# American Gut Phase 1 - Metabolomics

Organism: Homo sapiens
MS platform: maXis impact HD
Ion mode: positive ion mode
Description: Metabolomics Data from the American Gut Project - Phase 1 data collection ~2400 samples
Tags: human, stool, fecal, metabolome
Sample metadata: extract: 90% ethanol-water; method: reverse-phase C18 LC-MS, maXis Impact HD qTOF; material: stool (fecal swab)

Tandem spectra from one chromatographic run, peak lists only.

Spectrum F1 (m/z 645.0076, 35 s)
301.7971 [276]; 318.8026 [263]; 328.9768 [474]; 405.0456 [329]; 446.7927 [342]
461.1743 [237]; 496.2995 [211]; 496.8891 [303]; 583.2908 [303]; 596.7422 [211]
601.2471 [329]; 602.0281 [1000]; 615.8046 [421]; 624.0455 [211]; 632.0720 [263]

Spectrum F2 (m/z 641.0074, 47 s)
231.9238 [88]; 361.9298 [146]; 391.9711 [102]; 437.0107 [146]; 443.8658 [146]
531.4797 [181]; 553.9946 [102]; 567.9536 [102]; 584.3088 [127]; 585.0283 [88]
602.0256 [215]; 604.0308 [88]; 626.9796 [137]; 637.9588 [78]; 641.0012 [1000]

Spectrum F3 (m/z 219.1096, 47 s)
90.0526 [141]; 90.9757 [208]; 114.0530 [174]; 130.9201 [148]; 166.9464 [309]
176.9365 [208]; 186.9316 [148]; 194.9414 [141]; 214.9285 [336]; 217.1050 [1000]
219.1112 [644]

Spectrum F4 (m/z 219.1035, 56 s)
81.0683 [222]; 129.0031 [311]; 152.9752 [456]; 194.9495 [367]; 196.9517 [322]
213.9610 [389]; 217.1048 [1000]

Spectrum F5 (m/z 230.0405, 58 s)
85.1016 [385]; 104.0452 [846]; 140.9681 [577]; 145.9391 [423]; 171.0568 [481]
173.0755 [385]; 182.9560 [1000]; 196.1248 [596]; 230.0424 [923]

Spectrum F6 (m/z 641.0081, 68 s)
170.9636 [258]; 193.9003 [250]; 226.9811 [150]; 291.9983 [208]; 328.8777 [233]
329.9809 [267]; 333.0591 [158]; 349.1280 [208]; 349.1852 [200]; 361.1036 [142]
433.9861 [150]; 478.8840 [158]; 512.9573 [217]; 579.1070 [150]; 579.7164 [175]
582.0126 [342]; 595.1674 [267]; 602.0132 [608]; 602.0823 [192]; 616.0274 [133]
627.7677 [150]; 641.0014 [1000]

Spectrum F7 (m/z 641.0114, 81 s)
112.9219 [333]; 147.9549 [219]; 187.9734 [219]; 194.9731 [344]; 229.0249 [260]
309.9507 [260]; 324.7613 [229]; 392.8518 [198]; 421.7523 [198]; 433.0060 [188]
435.9804 [177]; 437.9676 [177]; 456.0168 [219]; 468.0316 [167]; 473.8344 [438]
495.3775 [281]; 508.9844 [229]; 534.0281 [448]; 541.0093 [250]; 551.9043 [260]
577.7393 [333]; 583.2925 [271]; 602.0203 [1000]; 603.0249 [375]

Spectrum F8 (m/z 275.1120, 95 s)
131.0084 [79]; 151.8104 [93]; 179.9621 [48]; 190.9544 [59]; 203.9393 [52]
204.1055 [43]; 208.9056 [41]; 230.0202 [36]; 252.9624 [54]; 258.2017 [45]
259.1131 [150]; 275.1106 [1000]

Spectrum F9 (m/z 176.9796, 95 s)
89.0579 [280]; 102.9658 [280]; 114.9693 [170]; 117.0374 [210]; 119.0516 [1000]
134.9890 [220]; 146.9587 [250]; 153.9544 [220]; 158.0060 [440]; 158.9606 [420]

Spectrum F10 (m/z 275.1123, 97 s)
148.9482 [46]; 176.9410 [49]; 192.9402 [32]; 203.0577 [34]; 219.1390 [34]
231.0872 [97]; 232.0909 [34]; 247.9943 [51]; 253.0159 [44]; 259.1262 [40]
275.1083 [1000]

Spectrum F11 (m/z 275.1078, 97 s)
145.9610 [34]; 155.9726 [31]; 176.1518 [38]; 199.0080 [28]; 218.8826 [34]
229.9628 [52]; 231.0856 [53]; 232.9810 [40]; 250.9277 [40]; 256.8923 [45]
259.1020 [31]; 275.1104 [1000]

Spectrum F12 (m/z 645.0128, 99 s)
140.0710 [185]; 374.7564 [185]; 421.7371 [185]; 443.0795 [269]; 485.6997 [169]
532.9060 [246]; 608.0447 [169]; 619.4612 [123]; 621.9974 [185]; 641.0142 [154]
641.4982 [392]; 645.0123 [1000]

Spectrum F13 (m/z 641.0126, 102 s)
204.9591 [766]; 311.9659 [638]; 313.9095 [404]; 315.9590 [383]; 318.9926 [468]
331.9551 [404]; 388.0705 [340]; 415.9764 [383]; 423.0854 [1000]; 444.7184 [340]
464.9120 [362]; 499.7783 [426]; 555.0145 [383]; 574.9396 [553]; 591.7442 [447]
593.0361 [702]; 601.9913 [383]; 602.0787 [489]; 605.0246 [511]; 623.0009 [489]

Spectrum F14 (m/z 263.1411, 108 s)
153.1278 [54]; 163.0104 [43]; 177.0061 [37]; 200.9738 [56]; 213.9713 [54]
239.0393 [48]; 239.9134 [33]; 244.9346 [52]; 247.0629 [83]; 261.1306 [1000]

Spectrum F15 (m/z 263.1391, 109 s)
144.9723 [35]; 239.0571 [40]; 250.1043 [25]; 261.1303 [1000]

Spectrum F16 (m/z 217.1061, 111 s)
116.0592 [96]; 176.9275 [78]; 177.0050 [63]; 189.9322 [51]; 190.9582 [66]
194.9427 [81]; 201.0884 [116]; 210.9962 [84]; 217.1048 [1000]

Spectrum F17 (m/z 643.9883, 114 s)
157.0880 [259]; 158.9667 [469]; 165.0190 [284]; 234.9202 [333]; 245.9286 [321]
248.9197 [272]; 341.2393 [309]; 347.1049 [259]; 364.3962 [370]; 381.0080 [296]
397.0592 [309]; 403.0120 [444]; 407.1392 [296]; 423.0280 [272]; 466.3572 [593]
467.0431 [259]; 481.4984 [259]; 538.0034 [247]; 545.0566 [210]; 596.6558 [346]
597.7538 [333]; 602.0166 [1000]; 641.0021 [741]; 641.4886 [284]; 642.0065 [383]

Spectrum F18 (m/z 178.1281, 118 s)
83.0842 [261]; 112.9527 [235]; 119.0474 [1000]; 120.0540 [452]; 131.0872 [339]
131.9959 [235]; 134.0139 [148]; 137.0068 [244]; 155.9732 [191]

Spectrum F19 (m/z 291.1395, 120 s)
100.9986 [91]; 163.1185 [55]; 172.0556 [91]; 218.9429 [58]; 259.1157 [432]
274.9268 [64]; 280.9175 [64]; 289.1319 [64]; 291.1384 [1000]

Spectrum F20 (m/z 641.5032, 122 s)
180.0682 [370]; 204.9736 [444]; 253.8426 [370]; 255.1165 [463]; 265.9452 [444]
318.9374 [556]; 339.7611 [444]; 391.9767 [389]; 393.9639 [389]; 394.9252 [500]
398.9756 [500]; 399.0839 [500]; 412.9642 [426]; 413.9725 [407]; 427.0396 [333]
429.9875 [519]; 433.9781 [352]; 442.8268 [500]; 455.9827 [1000]; 477.5060 [333]
477.9814 [333]; 498.0082 [463]; 512.9773 [333]; 518.0015 [760]; 520.9609 [481]
531.9374 [426]; 540.0033 [389]; 541.9965 [574]; 544.4367 [611]; 556.2006 [463]
582.0123 [389]; 602.0340 [667]; 602.1063 [389]; 617.9741 [463]; 619.2129 [352]
624.0356 [426]

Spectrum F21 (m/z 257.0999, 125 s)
127.0126 [66]; 140.0677 [35]; 176.0682 [85]; 183.9181 [52]; 194.0804 [71]
214.9528 [38]; 215.0395 [35]; 219.9340 [45]; 239.1528 [62]; 240.1515 [29]
250.9431 [38]; 257.0991 [1000]

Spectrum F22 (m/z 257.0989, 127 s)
83.0877 [45]; 133.0889 [35]; 140.0639 [49]; 200.9364 [42]; 205.9234 [44]
213.0086 [34]; 215.1301 [44]; 216.9774 [40]; 218.8775 [44]; 230.9073 [35]
257.0983 [1000]

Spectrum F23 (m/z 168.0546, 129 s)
84.9577 [295]; 91.0261 [45]; 109.0335 [48]; 126.0421 [152]; 126.9692 [53]
139.0516 [140]; 139.9778 [45]; 148.0633 [85]; 160.0530 [37]; 163.0240 [58]
168.0541 [1000]

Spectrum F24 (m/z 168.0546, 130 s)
84.9599 [139]; 97.9685 [31]; 124.0845 [31]; 126.0391 [36]; 135.0427 [65]
139.0522 [133]; 139.9856 [46]; 147.0472 [38]; 148.0530 [46]; 163.0283 [34]
168.0553 [1000]

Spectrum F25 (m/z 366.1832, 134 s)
199.1117 [63]; 207.0564 [75]; 228.9128 [53]; 228.9529 [82]; 239.9436 [75]
251.0519 [97]; 274.9591 [57]; 278.0941 [75]; 319.1091 [72]; 324.1615 [63]
324.2151 [82]; 330.9728 [107]; 342.8536 [57]; 347.1649 [1000]; 348.1770 [145]
349.1686 [138]; 366.1811 [786]

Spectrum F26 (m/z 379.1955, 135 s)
134.9648 [73]; 155.0784 [57]; 166.0817 [80]; 172.0536 [77]; 203.1199 [86]
275.1052 [109]; 297.0782 [105]; 306.8909 [73]; 307.0270 [96]; 329.8224 [67]
331.0951 [73]; 337.1881 [73]; 338.0328 [102]; 340.9756 [73]; 361.1469 [265]
361.4220 [54]; 362.1528 [77]; 363.1503 [109]; 375.2422 [70]; 377.0913 [86]
377.1353 [208]; 379.1924 [1000]

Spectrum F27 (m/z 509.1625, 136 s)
107.0808 [86]; 131.0066 [70]; 131.0820 [67]; 133.0809 [50]; 168.9779 [67]
169.8940 [53]; 181.0831 [111]; 206.9948 [75]; 213.0459 [95]; 269.1208 [81]
282.0944 [64]; 283.1113 [59]; 288.1526 [70]; 300.0085 [61]; 307.0927 [50]
310.9677 [86]; 345.1824 [56]; 351.0987 [53]; 364.2066 [75]; 387.2070 [78]
420.0461 [45]; 427.3213 [95]; 447.1359 [61]; 452.7921 [50]; 467.9394 [78]
468.2777 [47]; 491.2245 [64]; 502.2710 [97]; 507.1351 [56]; 509.1656 [1000]

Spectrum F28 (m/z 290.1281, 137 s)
83.0864 [189]; 227.1913 [189]; 234.9328 [244]; 290.1281 [1000]

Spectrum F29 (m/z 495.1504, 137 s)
131.0843 [57]; 133.1020 [40]; 135.1176 [57]; 143.9875 [60]; 156.1201 [57]
243.1192 [62]; 256.9845 [67]; 268.1290 [55]; 310.7541 [90]; 313.8196 [50]
349.1067 [72]; 360.0192 [50]; 371.1677 [42]; 375.1995 [154]; 391.1908 [60]
393.2077 [57]; 412.8004 [40]; 419.7893 [67]; 435.0912 [40]; 450.8200 [52]
488.2656 [52]; 492.4342 [117]; 493.1504 [82]; 495.1487 [1000]

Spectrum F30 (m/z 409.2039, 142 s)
126.0273 [22]; 147.1143 [15]; 187.1368 [17]; 251.1204 [21]; 266.8645 [27]
273.1465 [26]; 277.0950 [16]; 307.0704 [29]; 327.1831 [14]; 341.1692 [16]
341.2370 [17]; 349.1859 [29]; 360.2448 [23]; 365.1378 [30]; 370.7958 [16]
371.1210 [21]; 372.8115 [18]; 391.1965 [198]; 392.1971 [92]; 392.9377 [19]
393.2085 [45]; 398.9706 [26]; 402.9901 [22]; 407.1673 [21]; 409.2055 [1000]

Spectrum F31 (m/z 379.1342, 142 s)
119.0796 [23]; 143.0029 [22]; 145.0170 [37]; 149.0153 [30]; 154.0146 [25]
156.2055 [36]; 159.0369 [35]; 170.9650 [26]; 174.0996 [35]; 177.1065 [35]
207.0536 [28]; 213.0790 [35]; 219.0314 [27]; 221.0699 [25]; 221.9376 [32]
230.9753 [39]; 248.9166 [21]; 261.1250 [71]; 277.0867 [26]; 286.9846 [23]
292.1107 [30]; 293.0775 [41]; 313.2182 [34]; 316.8301 [23]; 317.1118 [37]
319.1331 [189]; 321.1199 [23]; 331.2160 [27]; 332.1436 [25]; 361.1212 [21]
375.0264 [30]; 377.1422 [1000]; 377.2079 [21]; 379.1324 [399]

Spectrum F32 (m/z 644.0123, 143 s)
145.1053 [55]; 197.1158 [69]; 228.9068 [50]; 230.1344 [50]; 233.1324 [47]
240.9100 [66]; 245.9391 [63]; 251.9328 [77]; 267.1130 [71]; 302.8630 [66]
316.9821 [50]; 374.9137 [87]; 391.0064 [69]; 404.9756 [69]; 407.0143 [71]
411.9878 [55]; 418.1216 [50]; 424.9507 [79]; 439.0365 [71]; 503.0068 [55]
523.0079 [137]; 524.3090 [74]; 536.0744 [66]; 541.0073 [111]; 542.9813 [55]
561.1369 [66]; 577.0699 [77]; 578.1725 [61]; 602.0269 [82]; 606.8131 [50]
607.0351 [69]; 625.0204 [74]; 641.0088 [77]; 641.2571 [50]; 641.8059 [79]
644.0081 [1000]

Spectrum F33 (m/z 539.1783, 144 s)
119.0830 [30]; 134.9713 [37]; 142.9402 [35]; 153.0298 [33]; 205.9264 [41]
207.0703 [35]; 239.0908 [29]; 244.1283 [43]; 289.0756 [19]; 303.1373 [21]
332.2231 [24]; 375.1967 [22]; 387.2134 [60]; 405.0536 [41]; 415.2132 [53]
419.2232 [62]; 420.2233 [52]; 423.9897 [19]; 430.2885 [39]; 437.2360 [58]
438.2468 [29]; 439.2541 [68]; 461.2385 [57]; 477.0702 [29]; 495.0572 [22]
513.9182 [33]; 516.3296 [25]; 536.9164 [34]; 537.2117 [22]; 539.1775 [1000]

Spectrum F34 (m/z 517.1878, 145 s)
89.0595 [133]; 135.9756 [65]; 138.1336 [68]; 252.0943 [53]; 386.2060 [58]
389.1879 [65]; 396.8871 [61]; 429.1302 [82]; 437.2378 [1000]; 438.2321 [211]
438.3054 [41]; 439.2444 [48]; 454.1092 [63]; 477.9767 [53]; 479.6858 [53]
483.7862 [85]; 502.2268 [90]; 503.0663 [63]; 515.1636 [48]; 515.1952 [44]

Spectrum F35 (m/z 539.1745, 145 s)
111.0549 [59]; 135.0229 [53]; 169.0862 [65]; 194.9618 [56]; 199.0757 [124]
211.0029 [68]; 221.2256 [94]; 227.0586 [65]; 243.1200 [56]; 286.1667 [59]
316.1166 [50]; 321.1190 [50]; 331.1042 [71]; 334.9059 [53]; 335.9047 [56]
380.4218 [68]; 393.1935 [59]; 412.2218 [65]; 419.2243 [218]; 420.2201 [129]
439.2562 [118]; 443.1075 [85]; 443.1426 [56]; 443.4218 [79]; 443.7438 [68]
449.1534 [82]; 459.2734 [62]; 475.1218 [47]; 489.0489 [47]; 491.0094 [88]
503.6884 [53]; 521.0670 [53]; 537.2020 [118]; 537.2619 [121]; 539.1764 [1000]

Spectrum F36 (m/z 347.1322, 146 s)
93.0689 [96]; 131.0926 [90]; 187.1085 [66]; 197.0739 [75]; 199.1574 [48]
236.0687 [60]; 253.0404 [72]; 284.9482 [84]; 302.8847 [57]; 305.0611 [69]
306.8728 [78]; 328.1955 [105]; 329.1252 [66]; 347.1300 [1000]

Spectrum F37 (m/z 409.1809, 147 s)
363.1621 [48]; 407.1878 [1000]; 409.1841 [415]

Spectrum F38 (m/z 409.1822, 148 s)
407.1882 [1000]; 409.1821 [896]

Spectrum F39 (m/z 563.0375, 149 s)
271.0304 [77]; 271.9992 [26]; 293.0139 [1000]; 294.0174 [155]; 295.0085 [101]
311.0230 [49]; 481.2611 [103]; 482.2631 [65]

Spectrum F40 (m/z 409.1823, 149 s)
349.1823 [119]; 350.1852 [23]; 407.1891 [1000]; 409.1861 [182]
